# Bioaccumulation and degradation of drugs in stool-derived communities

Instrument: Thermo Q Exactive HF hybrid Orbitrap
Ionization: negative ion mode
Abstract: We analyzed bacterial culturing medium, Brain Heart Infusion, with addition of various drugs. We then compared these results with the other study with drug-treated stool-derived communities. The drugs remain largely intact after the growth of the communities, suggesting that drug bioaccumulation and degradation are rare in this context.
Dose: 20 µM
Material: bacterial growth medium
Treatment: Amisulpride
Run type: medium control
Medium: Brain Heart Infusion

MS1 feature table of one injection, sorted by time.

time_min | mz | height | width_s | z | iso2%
2.69 | 289.141 | 3.5e5 | 3 | - | -
2.69 | 269.137 | 2.6e5 | 2 | - | -
2.69 | 574.273 | 2.5e5 | 5 | - | -
2.69 | 463.205 | 2.3e5 | 2 | - | -
2.69 | 421.183 | 1.4e6 | 3 | - | -
2.69 | 435.189 | 1.2e6 | 3 | 1 | -
2.69 | 526.216 | 1.1e6 | 3 | - | -
2.69 | 202.997 | 4.2e5 | 2 | - | -
2.69 | 121.029 | 3.6e5 | 37 | - | -
2.69 | 292.140 | 3.6e5 | 5 | - | -
2.69 | 495.258 | 3.0e5 | 2 | - | -
2.69 | 458.226 | 3.0e5 | 4 | - | -
2.69 | 262.057 | 2.2e5 | 10 | - | -
2.69 | 206.049 | 1.9e5 | 4 | - | -
2.69 | 300.084 | 1.7e5 | 3 | - | -
2.70 | 226.039 | 1.3e6 | 4 | - | -
2.70 | 753.380 | 9.3e5 | 3 | 1 | -
2.70 | 298.114 | 9.2e5 | 2 | - | -
2.70 | 87.008 | 8.9e5 | 6 | - | -
2.70 | 267.099 | 8.5e5 | 4 | 1 | -
2.70 | 259.091 | 7.3e5 | 2 | - | -
2.70 | 476.152 | 5.6e5 | 5 | - | -
2.70 | 191.038 | 3.3e5 | 5 | - | -
2.70 | 201.099 | 3.0e5 | 2 | - | -
2.70 | 216.051 | 2.5e5 | 3 | - | -
2.70 | 389.205 | 2.3e5 | 5 | - | -
2.70 | 513.268 | 1.5e5 | 5 | - | -
2.70 | 252.018 | 1.4e5 | 6 | - | -
2.71 | 94.980 | 1.4e6 | 2 | - | -
2.71 | 309.109 | 1.4e6 | 2 | - | -
2.71 | 170.990 | 1.3e6 | 2 | - | -
2.71 | 256.130 | 1.2e6 | 2 | - | -
2.71 | 171.077 | 9.0e5 | 2 | - | -
2.71 | 72.008 | 8.5e5 | 3 | - | -
2.71 | 186.038 | 7.6e5 | 2 | - | -
2.71 | 331.162 | 6.7e5 | 5 | - | -
2.71 | 379.173 | 6.4e5 | 4 | 1 | -
2.71 | 317.136 | 5.0e5 | 2 | - | -
2.71 | 119.047 | 4.2e5 | 2 | - | -
2.71 | 375.189 | 4.0e5 | 5 | - | -
2.71 | 663.301 | 3.3e5 | 4 | - | -
2.71 | 140.966 | 3.2e5 | 2 | - | -
2.71 | 276.102 | 2.7e5 | 2 | - | -
2.71 | 61.278 | 2.7e5 | 2 | - | -
2.71 | 258.979 | 2.3e5 | 2 | - | -
2.71 | 313.152 | 2.3e5 | 3 | - | -
2.71 | 217.976 | 2.1e5 | 2 | - | -
2.71 | 644.328 | 1.8e5 | 2 | - | -
2.71 | 472.241 | 1.5e5 | 5 | - | -
2.71 | 260.114 | 1.4e5 | 2 | - | -
2.71 | 204.087 | 1.4e5 | 4 | - | -
2.71 | 295.094 | 1.1e6 | 2 | - | -
2.71 | 628.311 | 1.0e6 | 3 | 1 | -
2.71 | 182.057 | 8.2e5 | 3 | - | -
2.71 | 349.162 | 4.0e5 | 10 | - | -
2.71 | 294.110 | 3.5e5 | 2 | - | -
2.71 | 266.078 | 3.2e5 | 2 | - | -
2.71 | 275.125 | 2.9e5 | 6 | - | -
2.71 | 459.210 | 2.7e5 | 4 | - | -
2.71 | 372.105 | 2.5e5 | 2 | - | -
2.71 | 542.163 | 2.2e5 | 2 | - | -
2.71 | 415.147 | 2.2e5 | 5 | - | -
2.71 | 380.146 | 2.1e5 | 6 | - | -
2.71 | 115.087 | 1.8e5 | 2 | - | -
2.71 | 273.073 | 1.6e5 | 4 | - | -
2.71 | 420.199 | 1.4e5 | 3 | - | -
2.71 | 289.068 | 1.3e5 | 4 | - | -
2.72 | 369.043 | 1.5e6 | 2 | 1 | -
2.72 | 613.267 | 1.4e6 | 2 | 1 | -
2.72 | 288.120 | 8.0e5 | 2 | - | -
2.72 | 366.131 | 3.8e5 | 2 | - | -
2.72 | 359.194 | 2.6e5 | 10 | - | -
2.72 | 383.167 | 2.0e5 | 2 | - | -
2.72 | 357.178 | 1.9e5 | 3 | - | -
2.72 | 264.073 | 1.8e5 | 7 | - | -
2.72 | 334.108 | 1.6e5 | 3 | - | -
2.72 | 113.007 | 1.3e5 | 10 | - | -
2.73 | 489.203 | 1.2e6 | 2 | 1 | -
2.73 | 811.422 | 8.8e5 | 3 | 1 | -
2.73 | 163.024 | 7.2e5 | 3 | - | -
2.73 | 385.137 | 6.9e5 | 3 | 1 | -
2.73 | 607.214 | 4.9e5 | 2 | - | -
2.73 | 569.294 | 4.5e5 | 3 | - | -
2.73 | 263.107 | 4.1e5 | 2 | - | -
2.73 | 660.312 | 3.5e5 | 3 | - | -
2.73 | 866.392 | 3.1e5 | 3 | - | -
2.73 | 321.049 | 2.1e5 | 4 | - | -
2.73 | 190.928 | 2.1e5 | 12 | - | -
2.73 | 470.189 | 2.0e5 | 3 | - | -
2.73 | 526.252 | 1.9e5 | 4 | - | -
2.73 | 557.222 | 1.8e5 | 2 | - | -
2.73 | 543.279 | 1.2e6 | 2 | 1 | -
2.73 | 333.150 | 5.7e5 | 5 | - | -
2.73 | 422.178 | 5.1e5 | 2 | - | -
2.73 | 188.056 | 3.9e5 | 3 | - | -
2.73 | 456.210 | 3.6e5 | 3 | - | -
2.73 | 478.191 | 3.6e5 | 3 | - | -
2.73 | 336.120 | 3.4e5 | 2 | - | -
2.73 | 514.252 | 2.8e5 | 2 | - | -
2.73 | 330.094 | 2.6e5 | 2 | - | -
2.73 | 448.242 | 2.1e5 | 3 | - | -
2.73 | 267.072 | 2.0e5 | 6 | - | -
2.73 | 145.013 | 1.6e5 | 2 | - | -
2.73 | 173.056 | 1.5e5 | 4 | - | -
2.73 | 386.059 | 1.5e5 | 3 | - | -
2.73 | 494.200 | 1.4e5 | 2 | - | -
2.74 | 413.070 | 1.0e6 | 2 | 1 | -
2.74 | 308.125 | 8.3e5 | 2 | - | -
2.74 | 317.098 | 7.7e5 | 3 | - | -
2.74 | 371.121 | 5.0e5 | 3 | - | -
2.74 | 296.102 | 3.3e5 | 2 | - | -
2.74 | 241.131 | 3.3e5 | 3 | - | -
2.74 | 476.215 | 3.0e5 | 2 | - | -
2.74 | 410.106 | 2.5e5 | 2 | - | -
2.74 | 216.099 | 2.4e5 | 4 | - | -
2.74 | 352.064 | 2.0e5 | 2 | - | -
2.74 | 213.088 | 1.9e5 | 4 | - | -
2.74 | 323.121 | 1.7e5 | 2 | - | -
2.74 | 207.051 | 1.6e5 | 4 | - | -
2.74 | 295.006 | 1.5e5 | 3 | - | -
2.75 | 357.251 | 4.5e5 | 3 | - | -
2.75 | 374.119 | 3.2e5 | 3 | - | -
2.75 | 197.012 | 2.3e5 | 2 | - | -
2.75 | 566.751 | 2.2e5 | 3 | - | -
2.75 | 351.141 | 2.1e5 | 3 | - | -
2.75 | 541.263 | 2.1e5 | 2 | - | -
2.75 | 261.100 | 2.0e5 | 2 | - | -
2.75 | 405.199 | 1.6e5 | 3 | - | -
2.75 | 422.070 | 1.6e5 | 2 | - | -
2.75 | 414.272 | 1.4e5 | 4 | - | -
2.76 | 210.088 | 1.2e6 | 2 | - | -
2.76 | 209.066 | 1.1e6 | 3 | - | -
2.76 | 685.319 | 8.7e5 | 2 | 2 | -
2.76 | 560.258 | 5.5e5 | 3 | 1 | -
2.76 | 341.109 | 4.7e5 | 3 | - | -
2.76 | 324.120 | 2.4e5 | 2 | - | -
2.76 | 343.235 | 2.4e5 | 2 | - | -
2.76 | 420.235 | 1.9e5 | 4 | - | -
2.76 | 343.126 | 1.8e5 | 4 | - | -
2.76 | 377.086 | 1.7e5 | 2 | - | -
2.76 | 507.157 | 1.6e5 | 2 | - | -
2.76 | 146.938 | 1.5e5 | 7 | - | -
2.76 | 746.356 | 5.3e5 | 3 | 1 | -
2.76 | 444.210 | 3.6e5 | 4 | - | -
2.76 | 506.273 | 3.5e5 | 2 | - | -
2.76 | 473.153 | 2.0e5 | 2 | - | -
2.76 | 355.235 | 1.9e5 | 3 | - | -
2.76 | 366.215 | 1.9e5 | 2 | - | -
2.76 | 716.348 | 1.8e5 | 2 | 1 | -
2.76 | 357.105 | 1.4e5 | 2 | - | -
2.76 | 313.141 | 1.3e5 | 2 | - | -
2.77 | 210.991 | 1.3e6 | 2 | - | -
2.77 | 284.137 | 1.0e6 | 2 | - | -
2.77 | 166.034 | 5.0e5 | 2 | - | -
2.77 | 270.121 | 4.6e5 | 3 | - | -
2.77 | 251.079 | 4.0e5 | 2 | - | -
2.77 | 500.237 | 3.6e5 | 4 | 1 | -
2.77 | 430.194 | 3.5e5 | 3 | - | -
2.77 | 307.115 | 2.3e5 | 2 | - | -
2.77 | 224.077 | 2.2e5 | 3 | - | -
2.77 | 216.110 | 2.0e5 | 2 | - | -
2.77 | 452.179 | 1.8e5 | 3 | - | -
2.77 | 583.201 | 1.8e5 | 2 | - | -
2.77 | 325.017 | 1.7e5 | 2 | - | -
2.77 | 521.210 | 1.3e5 | 2 | - | -
2.78 | 224.023 | 7.9e5 | 3 | - | -
2.78 | 691.235 | 3.5e5 | 2 | - | -
2.78 | 385.257 | 2.5e5 | 2 | - | -
2.78 | 645.311 | 2.0e5 | 3 | - | -
2.78 | 168.981 | 1.9e5 | 2 | - | -
2.79 | 229.083 | 1.3e6 | 2 | - | -
2.79 | 387.189 | 1.1e6 | 2 | 1 | -
2.79 | 428.215 | 6.8e5 | 2 | - | -
2.79 | 338.184 | 5.8e5 | 3 | - | -
2.79 | 320.173 | 5.6e5 | 3 | - | -
2.79 | 263.071 | 5.5e5 | 3 | - | -
2.79 | 407.168 | 3.8e5 | 7 | - | -
2.79 | 572.115 | 3.6e5 | 3 | - | -
2.79 | 343.162 | 1.8e5 | 5 | - | -
2.79 | 421.246 | 1.6e5 | 2 | - | -
2.79 | 75.525 | 1.5e5 | 2 | - | -
2.79 | 339.087 | 1.4e5 | 2 | - | -
2.79 | 517.214 | 1.3e6 | 2 | 1 | -
2.79 | 504.148 | 1.1e6 | 3 | 1 | -
2.79 | 318.131 | 1.0e6 | 2 | - | -
2.79 | 188.104 | 6.9e5 | 2 | - | -
2.79 | 431.178 | 5.6e5 | 4 | - | -
2.79 | 447.210 | 4.5e5 | 2 | - | -
2.79 | 513.232 | 4.3e5 | 2 | - | -
2.79 | 287.136 | 3.6e5 | 4 | - | -
2.79 | 315.168 | 3.0e5 | 2 | - | -
2.79 | 88.987 | 3.0e5 | 3 | - | -
2.79 | 353.183 | 2.8e5 | 2 | - | -
2.79 | 327.168 | 2.5e5 | 2 | - | -
2.79 | 474.221 | 2.3e5 | 7 | - | -
2.79 | 264.109 | 2.3e5 | 4 | - | -
2.79 | 571.274 | 2.1e5 | 2 | - | -
2.79 | 357.226 | 2.1e5 | 5 | - | -
2.79 | 278.088 | 1.9e5 | 2 | - | -
2.79 | 262.093 | 1.6e5 | 7 | - | -
